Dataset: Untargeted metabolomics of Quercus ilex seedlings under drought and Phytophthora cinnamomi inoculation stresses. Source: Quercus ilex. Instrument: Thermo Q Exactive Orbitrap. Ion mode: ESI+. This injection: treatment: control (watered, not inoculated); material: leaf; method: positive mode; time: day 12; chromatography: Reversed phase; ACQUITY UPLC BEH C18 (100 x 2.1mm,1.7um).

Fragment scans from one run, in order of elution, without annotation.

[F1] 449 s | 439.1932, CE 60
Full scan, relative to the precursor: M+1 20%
• [439.1933,100]
• [295.3335,1]
• [233.7352,2]
• [195.8511,1]
• [98.0790,1]
• [95.9225,1]
• [81.0336,1]

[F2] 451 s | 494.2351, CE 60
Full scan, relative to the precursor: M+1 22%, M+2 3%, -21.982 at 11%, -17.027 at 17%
• [494.2361,100]
• [489.2933,1]
• [482.1427,1]
• [441.4515,1]
• [436.8246,1]
• [294.9627,1]
• [203.2475,1]
• [180.0633,1]
• [159.0357,1]
• [136.0144,1]
• [121.1014,1]
• [105.0452,1]
• [93.0698,2]
• [91.0539,2]
• [79.0541,1]
• [78.9636,1]
• [69.0699,1]
• [59.9635,1]
• [54.9152,2]
• [54.9125,2]
• [50.9984,1]

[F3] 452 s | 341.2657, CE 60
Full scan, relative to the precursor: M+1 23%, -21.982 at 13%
• [341.2658,100]
• [209.0081,2]
• [183.1597,2]
• [137.0605,3]
• [107.0856,3]
• [105.0696,4]
• [95.0855,6]
• [91.0542,5]
• [81.0699,7]
• [79.0543,4]
• [67.0543,5]
• [56.9651,2]
• [55.0544,2]

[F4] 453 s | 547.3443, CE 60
• [547.3446,100]
• [275.2673,1]
• [259.8886,1]
• [239.8669,1]
• [136.8349,1]
• [81.0695,1]
• [69.9323,1]
• [60.9248,1]
• [60.9130,1]

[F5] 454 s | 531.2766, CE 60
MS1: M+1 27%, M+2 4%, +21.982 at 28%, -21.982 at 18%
• [531.2780,100]
• [312.8870,1]
• [263.9139,1]
• [156.0072,1]
• [121.1010,1]
• [105.0701,2]
• [95.0853,1]
• [95.0493,1]
• [93.0701,2]
• [91.0541,1]
• [81.0702,1]
• [67.0543,1]
• [61.9187,1]
• [59.0310,2]
• [59.0278,3]

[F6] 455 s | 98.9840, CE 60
• [98.9841,100]
• [80.9734,2]
• [62.9630,1]

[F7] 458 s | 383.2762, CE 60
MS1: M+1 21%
• [383.2766,100]
• [203.1803,1]
• [107.0854,1]
• [105.0698,1]
• [81.0698,1]

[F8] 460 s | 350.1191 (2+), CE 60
• [309.1010,13]
• [271.0950,10]
• [267.0901,37]
• [229.0868,53]
• [225.0803,20]
• [223.1005,18]
• [209.0473,11]
• [165.0696,13]
• [135.0442,12]
• [119.0490,12]
• [116.9857,10]
• [115.0067,20]
• [110.9751,13]
• [109.1008,11]
• [109.0285,13]
• [107.0492,47]
• [105.0447,14]
• [98.9752,58]
• [95.0855,14]
• [93.0699,16]
• [91.4479,17]
• [91.0539,35]
• [84.9596,11]
• [81.0698,16]
• [81.0334,12]
• [79.0542,13]
• [67.0542,17]
• [56.9649,100]

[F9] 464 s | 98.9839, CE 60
• [98.9841,100]
• [80.9734,2]
• [62.9630,1]

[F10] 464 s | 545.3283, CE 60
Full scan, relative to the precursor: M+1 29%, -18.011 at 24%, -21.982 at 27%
• [545.3297,100]
• [526.3317,2]
• [515.3162,3]
• [312.0582,2]
• [177.1698,3]
• [139.1213,2]
• [95.0854,2]
• [93.0106,2]
• [84.9958,2]
• [79.0541,2]
• [75.0279,2]
• [67.0545,2]
• [51.0273,1]

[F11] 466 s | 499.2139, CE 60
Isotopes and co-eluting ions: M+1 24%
• [499.2146,100]
• [439.1933,2]
• [397.1813,2]
• [162.1456,1]
• [119.0849,1]
• [93.0699,1]
• [81.0697,1]
• [79.0543,1]
• [67.0541,1]

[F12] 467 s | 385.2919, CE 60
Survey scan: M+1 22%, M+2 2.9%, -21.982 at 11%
• [385.2921,100]
• [96.3223,2]

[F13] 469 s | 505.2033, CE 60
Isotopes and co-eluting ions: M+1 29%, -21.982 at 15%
• [505.2041,100]
• [385.2895,2]
• [175.8219,1]
• [165.2059,1]
• [137.0600,2]
• [131.0492,2]
• [119.1457,1]
• [119.0854,1]
• [107.0853,1]
• [105.0696,2]
• [103.0545,2]
• [95.0854,3]
• [93.0699,2]
• [91.0542,2]
• [81.0699,3]
• [79.0541,2]
• [69.0700,2]
• [67.0542,2]

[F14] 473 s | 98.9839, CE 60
• [98.9841,100]
• [80.9734,2]
• [62.9630,1]

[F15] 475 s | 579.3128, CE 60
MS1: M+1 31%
• [579.3128,100]
• [494.2434,1]
• [351.1392,1]
• [144.8266,2]

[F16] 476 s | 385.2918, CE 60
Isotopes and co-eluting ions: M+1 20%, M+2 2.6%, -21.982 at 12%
• [385.2921,100]
• [96.3222,2]

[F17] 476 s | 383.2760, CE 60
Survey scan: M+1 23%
• [383.2767,100]
• [362.1389,2]
• [353.2670,2]
• [224.7393,1]
• [128.1559,1]
• [119.8498,1]
• [119.0856,1]
• [116.1051,1]
• [106.1204,1]
• [105.0699,2]
• [91.0543,2]
• [87.9606,1]
• [67.0541,1]

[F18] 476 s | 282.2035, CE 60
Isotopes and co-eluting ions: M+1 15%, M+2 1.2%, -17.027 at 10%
• [282.2035,12]
• [251.1818,3]
• [250.1776,100]

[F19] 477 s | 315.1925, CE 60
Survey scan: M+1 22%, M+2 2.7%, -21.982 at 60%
• [315.1938,100]
• [283.9016,10]
• [187.0754,13]
• [174.0082,8]
• [144.8603,10]
• [91.0549,9]
• [79.8950,8]
• [79.0542,9]
• [67.0545,14]
• [56.9650,12]

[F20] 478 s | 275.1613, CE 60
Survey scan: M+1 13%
• [275.1616,100]
• [217.1561,4]
• [149.0972,6]
• [138.9388,4]
• [133.1012,6]
• [119.0864,4]
• [117.0700,4]
• [105.0699,9]
• [103.0893,4]
• [93.0699,5]
• [91.0541,10]
• [84.9601,4]
• [83.1182,3]
• [79.0542,9]
• [69.0701,4]
• [67.0545,4]
• [58.0553,3]
• [56.9651,4]
• [53.0134,3]

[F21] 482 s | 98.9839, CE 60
• [98.9841,100]
• [80.9734,2]
• [62.9629,1]

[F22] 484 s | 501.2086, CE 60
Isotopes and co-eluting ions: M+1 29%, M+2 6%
• [501.2092,100]
• [337.3445,1]
• [241.7499,1]
• [147.0445,1]
• [91.0541,1]

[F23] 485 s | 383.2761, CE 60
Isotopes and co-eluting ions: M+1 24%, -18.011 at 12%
• [383.2766,100]
• [353.2649,2]
• [300.7022,1]
• [149.1325,1]
• [147.1169,2]
• [119.0853,2]
• [113.0429,1]
• [105.0700,3]
• [93.0697,1]
• [91.0544,1]
• [81.0697,1]
• [69.0333,1]
• [67.0544,1]

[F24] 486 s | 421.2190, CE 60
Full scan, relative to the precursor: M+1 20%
• [421.2195,100]
• [268.8790,2]
• [226.3909,3]
• [168.4582,2]
• [156.5869,2]
• [133.1386,2]
• [119.3597,2]
• [91.4509,2]
• [85.7908,2]
• [78.8546,2]
• [71.1674,2]
• [66.7980,2]
• [50.3655,2]

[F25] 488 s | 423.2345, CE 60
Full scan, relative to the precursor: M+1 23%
• [241.2858,48]
• [203.0530,100]
• [201.0362,74]
• [105.0700,46]
• [103.0948,37]
• [91.0544,57]
• [84.9812,39]
• [50.0715,33]

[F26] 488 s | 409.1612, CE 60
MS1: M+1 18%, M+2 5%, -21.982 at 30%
• [409.1640,100]
• [309.9086,3]
• [105.9373,2]
• [97.1355,3]
• [81.0700,3]

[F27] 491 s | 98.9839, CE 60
• [98.9841,100]
• [80.9735,2]
• [62.9630,1]

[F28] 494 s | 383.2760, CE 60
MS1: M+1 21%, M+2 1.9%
• [383.2766,100]
• [365.2654,1]
• [353.2659,1]
• [81.0699,1]

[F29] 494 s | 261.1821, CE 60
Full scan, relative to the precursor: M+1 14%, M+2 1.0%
• [261.1825,100]
• [257.0596,3]
• [172.9518,3]
• [102.0176,2]
• [81.0695,2]
• [67.0544,2]

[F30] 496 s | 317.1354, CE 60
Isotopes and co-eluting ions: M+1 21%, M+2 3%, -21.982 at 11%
• [317.1358,100]
• [113.8837,10]
• [105.0705,13]
• [81.0701,11]
• [67.0543,12]
• [56.9651,11]

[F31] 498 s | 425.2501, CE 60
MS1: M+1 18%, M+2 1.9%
• [425.2510,100]
• [160.8026,1]
• [93.0700,2]
• [91.0544,1]
• [90.9765,2]

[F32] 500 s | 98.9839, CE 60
• [98.9841,100]
• [80.9735,2]
• [62.9630,1]

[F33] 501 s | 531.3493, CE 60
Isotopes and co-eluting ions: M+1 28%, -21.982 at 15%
• [531.3501,100]
• [352.2910,1]
• [351.2848,3]
• [214.7983,1]
• [203.0527,2]
• [132.8362,2]
• [102.0459,1]
• [59.0392,3]
• [59.0357,3]

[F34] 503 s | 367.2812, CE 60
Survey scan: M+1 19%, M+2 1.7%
• [367.2817,100]
• [318.3141,1]
• [91.8197,2]

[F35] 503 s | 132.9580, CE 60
• [123.0137,13]
• [119.0188,34]
• [118.9673,6]
• [109.0350,2]
• [105.0700,3]
• [105.0032,100]
• [104.9632,3]
• [101.0082,6]
• [91.0239,6]
• [86.9926,96]
• [70.9976,2]
• [68.9820,36]
• [59.9303,8]
• [56.9423,6]

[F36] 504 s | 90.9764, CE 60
• [65.0385,100]
• [59.0494,78]

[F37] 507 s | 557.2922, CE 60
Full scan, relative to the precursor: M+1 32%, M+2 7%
• [557.2925,100]
• [542.7502,1]
• [130.0937,1]
• [61.9217,2]
• [61.9182,3]

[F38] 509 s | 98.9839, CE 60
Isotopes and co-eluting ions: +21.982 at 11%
• [98.9841,100]
• [80.9734,2]
• [62.9630,1]

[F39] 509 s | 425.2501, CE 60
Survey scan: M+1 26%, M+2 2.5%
• [425.2508,100]
• [393.4327,1]
• [154.8562,1]
• [121.9254,1]
• [91.0540,1]
• [60.9504,1]

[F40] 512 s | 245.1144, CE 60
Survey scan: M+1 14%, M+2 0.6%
• [245.1145,100]
• [70.0651,12]
• [69.0701,10]
• [58.9602,9]

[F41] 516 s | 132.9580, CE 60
• [123.0137,13]
• [119.0189,34]
• [118.9674,5]
• [109.0342,2]
• [105.0698,2]
• [105.0032,91]
• [104.9635,3]
• [101.0084,8]
• [91.0239,6]
• [86.9926,100]
• [73.0134,2]
• [72.9371,3]
• [70.9977,2]
• [68.9821,40]
• [59.9302,8]
• [56.9423,7]

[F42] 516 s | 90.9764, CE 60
• [83.8984,70]
• [65.0388,100]
• [59.0494,69]

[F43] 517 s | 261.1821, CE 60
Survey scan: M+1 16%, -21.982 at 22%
• [261.1821,100]
• [236.8825,4]
• [154.9425,5]
• [136.9316,5]
• [111.0824,4]
• [91.0539,5]
• [81.0700,4]
• [80.9259,3]
• [69.0698,4]
• [60.0728,3]

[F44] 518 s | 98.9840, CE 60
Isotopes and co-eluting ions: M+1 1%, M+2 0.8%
• [98.9841,100]
• [80.9735,2]
• [62.9629,1]

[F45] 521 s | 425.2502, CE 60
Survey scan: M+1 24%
• [425.2505,100]
• [138.1814,1]
• [91.0538,1]
• [90.9767,1]
• [76.9361,1]

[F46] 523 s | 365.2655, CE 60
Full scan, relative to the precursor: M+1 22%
• [365.2657,100]
• [199.2509,2]
• [154.9427,4]
• [60.0460,2]
• [56.0874,2]

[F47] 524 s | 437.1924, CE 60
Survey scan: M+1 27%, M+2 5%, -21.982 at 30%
• [437.1933,100]
• [303.1200,2]

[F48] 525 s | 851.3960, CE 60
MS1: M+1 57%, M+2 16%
• [438.1963,18]
• [437.1933,100]

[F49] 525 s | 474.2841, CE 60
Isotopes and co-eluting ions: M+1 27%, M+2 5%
• [60.0808,100]

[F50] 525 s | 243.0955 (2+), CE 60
• [203.0226,6]
• [178.0565,12]
• [173.0117,10]
• [169.0514,39]
• [160.0461,14]
• [158.9964,10]
• [155.0013,5]
• [147.0381,8]
• [146.9965,7]
• [143.0017,6]
• [135.0803,81]
• [133.0647,6]
• [128.9857,21]
• [123.0383,20]
• [119.0854,19]
• [119.0603,10]
• [116.9858,13]
• [114.0331,22]
• [110.9752,23]
• [109.0646,5]
• [107.0854,98]
• [105.0698,17]
• [98.9752,43]
• [91.0541,41]
• [84.9596,13]
• [79.0542,6]
• [57.0337,6]
• [56.9649,100]

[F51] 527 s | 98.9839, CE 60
• [98.9841,100]
• [80.9734,2]
• [62.9629,1]
